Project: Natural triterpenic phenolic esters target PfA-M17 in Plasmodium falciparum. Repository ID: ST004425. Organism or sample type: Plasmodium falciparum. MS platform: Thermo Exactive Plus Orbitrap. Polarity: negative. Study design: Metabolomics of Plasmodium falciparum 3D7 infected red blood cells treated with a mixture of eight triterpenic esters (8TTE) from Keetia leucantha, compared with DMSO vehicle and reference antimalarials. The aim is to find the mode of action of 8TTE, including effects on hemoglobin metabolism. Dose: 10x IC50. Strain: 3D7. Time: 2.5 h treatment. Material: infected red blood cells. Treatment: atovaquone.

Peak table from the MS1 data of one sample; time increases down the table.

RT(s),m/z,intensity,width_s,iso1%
5,96.969,1.0e6,4,-
8,96.969,9.4e5,3,-
17,116.928,7.6e5,14,-
24,116.928,8.2e5,7,-
32,116.928,9.2e5,4,-
32,96.969,9.1e5,6,-
35,96.969,9.7e5,11,-
35,116.928,9.7e5,13,-
37,116.928,1.0e6,8,-
41,96.969,9.5e5,5,-
44,96.969,9.7e5,10,-
45,116.928,1.1e6,4,-
46,116.928,1.1e6,13,-
48,202.026,2.2e6,2,-
49,236.992,9.4e5,4,3
49,343.036,3.7e6,4,29
49,176.981,6.5e5,4,3
50,425.039,5.1e5,4,27
50,507.042,4.4e5,3,34
51,142.020,2.0e6,2,-
51,284.029,5.4e5,5,-
52,365.031,2.9e6,6,11
52,447.034,2.5e6,6,19
52,529.036,7.0e5,6,22
53,145.098,5.3e5,6,-
53,141.013,5.1e5,3,-
54,143.020,1.2e6,4,-
54,141.014,8.4e5,3,-
55,169.048,8.2e5,9,-
57,116.928,4.5e5,13,-
58,143.020,2.0e6,7,-
58,119.035,4.7e5,4,-
58,158.988,6.1e5,3,-
59,141.028,5.6e5,3,-
60,141.028,4.6e5,3,-
62,140.971,5.5e5,4,-
64,145.098,6.2e5,6,-
66,201.025,1.6e6,14,-
67,158.988,1.5e6,9,-
68,143.020,3.2e6,10,-
68,141.014,2.0e6,3,-
68,141.028,8.6e5,3,4
68,141.004,5.5e5,5,-
68,145.098,7.9e5,3,-
68,140.971,6.7e5,3,-
68,463.008,5.0e5,22,-
68,140.995,4.8e5,2,-
69,169.048,1.4e6,11,-
69,141.029,8.9e5,3,-
69,141.062,1.1e6,10,-
69,140.998,5.8e5,6,-
70,140.970,8.0e5,4,-
70,141.010,5.9e5,3,-
70,141.023,4.5e5,9,-
70,145.098,9.5e5,3,-
70,141.022,7.9e5,4,-
70,141.033,6.8e5,8,-
71,141.028,9.3e5,3,-
71,140.999,6.0e5,6,-
71,141.038,4.4e5,5,-
72,223.024,7.3e5,9,-
72,169.048,2.0e6,7,8
72,797.039,1.3e6,22,28
72,732.014,1.0e6,13,-
72,772.012,6.4e5,10,-
72,723.024,4.9e5,13,27
73,227.101,1.1e6,9,-
73,127.001,5.8e5,7,-
73,756.038,4.6e5,7,-
73,141.254,4.3e5,3,-
73,140.778,8.9e5,5,-
73,251.051,4.6e5,25,-
74,731.011,4.6e6,12,-
74,664.982,2.7e6,10,20
74,716.040,8.7e5,15,-
74,779.999,5.2e5,7,37
74,516.950,4.7e5,8,-
74,500.976,3.4e6,8,13
74,418.973,3.4e6,8,14
74,336.970,2.7e6,8,10
74,746.985,1.7e6,12,20
74,764.025,8.0e5,13,-
74,254.967,6.0e5,8,-
74,738.998,4.8e5,4,-
74,598.953,4.7e5,8,16
75,582.979,3.6e6,9,15
75,762.958,5.2e5,9,24
75,680.955,5.1e5,9,-
76,348.064,1.7e6,3,-
76,213.049,8.9e5,2,-
76,430.067,8.8e5,3,21
76,512.070,6.1e5,3,-
76,200.032,4.7e5,3,-
76,594.073,4.7e5,2,-
76,528.044,4.4e5,2,-
76,102.056,3.8e6,3,5
76,131.046,2.2e6,2,-
76,266.061,2.0e6,3,7
76,255.107,1.2e6,4,8
76,318.067,1.1e6,3,12
76,400.070,4.9e5,3,-
76,337.110,4.7e5,4,-
77,173.104,3.1e6,3,8
77,201.025,1.7e6,3,-
77,268.041,1.0e6,3,-
77,295.052,9.4e5,2,8
77,320.033,8.4e5,2,-
77,238.030,8.3e5,2,-
77,350.044,6.3e5,2,-
77,334.049,6.2e5,2,-
77,402.036,5.9e5,3,-
77,391.070,5.6e5,2,-
77,141.029,4.8e5,5,-
77,377.055,4.7e5,2,-
77,170.043,4.5e6,2,5
77,104.035,4.0e6,2,5
77,156.027,3.6e6,3,4
77,213.049,3.5e6,2,8
77,401.097,2.5e6,2,10
77,263.096,1.9e6,3,-
77,200.053,1.7e6,3,-
77,321.079,1.4e6,2,-
77,309.067,1.3e6,2,-
77,483.100,9.9e5,2,-
77,252.046,9.3e5,2,-
77,217.002,5.9e5,3,-
77,212.054,4.3e5,3,-
78,364.115,2.0e6,2,12
78,155.001,1.8e6,6,-
78,113.035,1.7e6,3,-
78,254.087,1.7e6,3,8
78,348.120,1.4e6,3,9
78,127.051,1.3e6,5,-
78,334.105,1.1e6,2,-
78,391.126,1.1e6,3,-
78,89.024,1.0e6,2,-
78,335.068,9.6e5,3,-
78,334.125,9.3e5,2,-
78,272.086,7.7e5,2,-
78,242.075,6.1e5,2,-
78,282.119,6.0e5,2,-
78,215.064,6.0e5,2,-
78,269.087,4.7e5,5,-
78,299.096,4.7e5,2,-
78,325.124,4.1e6,3,10
78,268.103,3.4e6,2,10
78,405.142,2.0e6,2,12
78,311.109,1.7e6,2,-
78,392.160,1.4e6,3,-
78,119.035,1.1e6,5,-
78,214.048,8.8e5,5,-
78,378.131,8.4e5,2,-
78,175.072,6.9e5,3,-
78,237.118,5.9e5,2,-
78,128.035,5.5e5,5,-
78,101.024,4.4e5,3,-
79,130.051,4.3e6,7,5
79,369.144,3.2e6,5,13
79,333.079,2.1e6,4,7
79,143.034,6.6e5,3,-
79,513.145,4.9e5,3,15
80,735.269,9.5e5,5,26
80,185.092,4.9e5,6,-
80,240.089,1.4e6,8,-
80,713.287,1.2e6,5,31
80,215.103,5.5e5,7,-
81,238.088,2.2e6,8,-
81,143.034,1.0e6,2,-
81,101.024,8.9e5,5,-
82,89.024,2.1e6,7,4
82,119.035,1.9e6,9,5
82,161.045,1.8e6,3,-
82,477.175,1.4e6,7,18
82,113.024,1.2e6,7,6
82,237.099,1.0e6,6,8
82,419.169,1.0e6,7,19
82,236.992,6.8e5,7,10
82,658.255,1.3e6,7,24
82,143.034,9.9e5,7,10
83,616.207,5.2e5,7,24
83,600.219,4.7e5,6,-
84,368.160,5.4e5,6,19
84,320.074,2.2e6,10,-
84,215.032,6.2e5,5,-
84,310.125,4.6e5,6,13
84,222.014,4.6e5,3,-
85,130.062,1.3e6,6,4
85,422.142,1.2e6,9,15
85,561.175,7.6e5,9,17
85,328.127,6.4e5,10,-
85,286.080,4.9e5,9,-
85,237.192,5.9e5,8,-
85,237.065,4.6e5,2,7
86,313.127,6.1e5,7,12
87,272.090,8.2e5,15,-
87,458.180,7.7e5,8,19
87,603.222,4.7e5,9,22
87,323.077,2.9e6,13,-
87,297.121,9.5e5,7,12
87,387.143,5.4e5,6,17
87,115.059,4.3e5,8,-
88,425.145,1.1e6,13,14
88,281.030,1.1e6,13,6
88,154.062,5.2e5,3,-
88,244.083,4.9e5,16,-
89,118.051,1.8e6,5,-
89,294.119,1.3e6,9,13
89,119.035,9.4e5,11,-
90,400.091,5.0e5,16,-
92,154.062,8.3e5,14,-
94,196.059,5.1e5,12,-
95,324.082,1.4e6,11,10
96,116.071,3.3e6,2,-
96,222.014,1.9e6,10,-
99,279.072,4.9e5,6,-
99,296.134,2.1e6,6,11
99,299.137,2.0e6,6,11
100,255.132,3.0e6,5,12
100,117.075,1.6e6,7,3
100,116.928,6.3e5,11,-
100,376.152,5.9e5,7,13
100,214.048,5.1e5,8,8
101,280.077,7.8e5,8,10
101,128.071,1.3e6,2,-
102,211.001,1.5e6,9,6
102,271.022,1.0e6,9,8
102,497.186,4.8e5,7,21
104,96.969,5.7e5,16,-
105,267.132,6.5e5,6,12
105,116.928,7.5e5,5,-
106,279.132,5.1e5,5,13
106,311.137,5.0e5,7,12
106,210.074,4.2e6,8,9
106,292.077,7.1e5,8,11
112,173.093,9.7e5,7,8
116,168.066,2.6e6,4,8
116,156.990,2.0e6,47,-
116,155.001,6.1e5,22,-
116,87.045,4.5e6,3,-
117,168.066,2.5e6,8,9
118,201.025,5.0e5,50,7
121,96.969,6.7e5,20,-
123,230.046,4.7e6,7,8
123,87.045,4.5e6,3,-
123,312.049,8.5e5,8,10
123,319.076,8.4e5,5,9
123,155.001,5.0e5,4,-
123,246.020,4.4e5,7,9
126,87.045,4.7e6,2,-
126,116.928,1.2e6,21,-
127,409.098,1.1e6,21,16
128,96.969,6.8e5,7,-
128,149.047,5.0e5,4,-
133,253.086,3.1e6,5,9
133,335.089,5.1e5,5,10
134,96.969,6.3e5,3,-
134,217.119,5.2e5,12,11
136,116.928,1.2e6,4,-
136,223.019,3.3e6,59,-
137,156.990,1.6e6,4,-
137,305.022,1.1e6,43,9
139,96.969,6.8e5,6,-
141,156.990,1.6e6,2,-
141,500.235,4.3e5,7,23
142,116.928,1.3e6,4,-
144,156.990,1.6e6,10,-
146,87.045,4.7e6,2,-
147,217.002,1.4e6,46,-
147,155.001,6.3e5,33,-
148,130.087,2.0e6,2,-
148,96.969,6.9e5,9,-
148,116.928,1.3e6,10,-
150,87.045,4.3e6,3,-
151,294.093,9.1e5,16,12
151,213.093,7.1e5,5,4
153,87.045,4.5e6,4,-
153,228.064,7.1e5,11,8
153,436.239,5.4e5,6,20
153,365.166,4.5e5,9,-
154,261.181,1.5e6,6,12
154,87.045,4.5e6,3,-
154,188.045,4.4e5,6,8
155,213.093,6.5e5,7,-
156,333.049,9.3e5,6,13
157,174.956,8.2e5,4,-
158,87.045,4.3e6,5,-
160,87.045,4.1e6,3,-
161,131.090,2.0e6,4,-
161,223.019,1.2e6,9,-
161,156.990,9.6e5,10,-
161,96.969,6.8e5,12,-
161,87.045,4.4e6,4,-
163,174.956,9.3e5,42,-
164,203.067,1.4e6,7,8
164,150.042,1.1e6,5,8
164,213.093,5.2e5,14,-
166,87.045,4.3e6,6,-
166,217.003,6.0e5,3,-
167,261.181,2.4e6,6,13
167,130.098,5.7e5,2,6
167,132.091,5.7e5,8,-
167,226.075,1.2e6,9,8
169,333.142,2.0e6,7,16
169,311.161,2.0e6,6,18
170,116.928,1.7e6,24,-
170,276.054,5.6e5,9,10
171,383.122,2.2e6,6,21
171,361.140,1.9e6,6,20
173,131.090,2.9e6,5,-
173,262.069,1.7e6,10,13
174,201.124,9.0e5,5,9
176,135.031,1.1e6,2,-
176,87.045,4.2e6,2,-
176,233.077,5.2e5,9,-
177,253.086,3.0e6,8,9
177,116.928,1.7e6,4,-
179,203.067,1.3e6,11,-
179,87.045,4.3e6,7,-
179,96.969,7.0e5,27,-
179,246.072,6.2e5,8,9
182,87.045,4.5e6,5,-
182,217.034,2.0e6,7,8
182,136.034,1.2e6,8,2
182,293.051,7.6e5,6,11
182,92.025,4.6e5,8,5
182,87.045,4.1e6,2,-
182,219.062,1.3e6,10,8
183,146.045,1.4e6,2,-
185,87.045,4.3e6,9,-
185,217.002,1.5e6,17,7
185,223.019,7.9e5,15,-
186,134.047,1.1e6,5,6
186,155.001,6.4e5,20,-
186,375.151,4.9e5,14,16
187,147.049,3.2e6,2,-
187,250.030,5.2e5,5,9
188,128.035,2.6e6,4,-
188,160.935,4.8e5,4,-
188,228.048,2.3e6,7,8
189,168.027,1.0e6,6,6
189,160.935,5.3e5,9,-
189,102.056,8.9e5,3,-
190,116.928,1.7e6,15,-
190,337.062,7.7e5,13,11
191,146.093,5.2e5,2,-
192,129.038,6.3e5,4,-
193,484.115,4.3e5,13,25
193,102.056,2.1e6,4,-
193,316.083,1.0e6,21,16
193,331.054,5.5e5,21,18
194,244.022,8.4e5,8,8
195,87.045,4.6e6,10,-
196,229.082,8.9e5,3,-
197,141.017,7.6e5,5,-
198,145.997,1.1e6,5,6
199,145.794,7.3e5,6,9
201,245.970,7.4e5,20,-
201,141.017,4.3e5,2,-
201,102.056,3.4e6,7,4
203,146.093,1.4e6,2,-
203,146.064,6.9e5,13,-
203,145.794,6.1e5,4,-
203,146.028,5.5e5,7,10
204,102.056,2.5e6,4,-
204,373.208,1.3e6,8,18
204,146.032,1.2e6,3,6
204,146.071,4.6e5,2,-
204,146.022,4.6e5,3,-
205,116.928,1.3e6,8,-
205,146.058,7.7e5,2,7
205,243.098,4.0e6,9,11
208,87.045,3.9e6,3,-
210,398.117,1.1e6,11,16
210,87.045,3.7e6,5,-
211,168.027,7.2e5,6,-
211,87.045,3.8e6,5,-
212,141.017,2.9e6,2,-
212,128.035,4.5e6,6,-
214,228.048,2.1e6,16,8
214,168.027,8.9e5,3,-
215,141.017,3.9e6,6,-
219,87.045,3.9e6,7,-
219,250.030,4.7e5,13,9
220,237.088,1.2e6,6,12
220,130.087,4.5e5,19,-
220,156.990,4.8e5,20,5
221,132.030,9.5e5,2,-
221,155.001,7.1e5,10,-
222,87.045,4.1e6,4,-
223,223.019,5.9e5,12,-
223,201.025,5.0e5,20,8
224,217.002,1.6e6,19,7
224,116.928,1.0e6,16,-
225,88.040,4.6e5,3,-
226,141.017,4.4e6,2,-
226,87.045,3.6e6,4,-
228,87.045,3.9e6,5,5
228,137.040,2.4e6,2,-
228,96.969,5.1e5,4,-
229,88.040,1.5e6,4,-
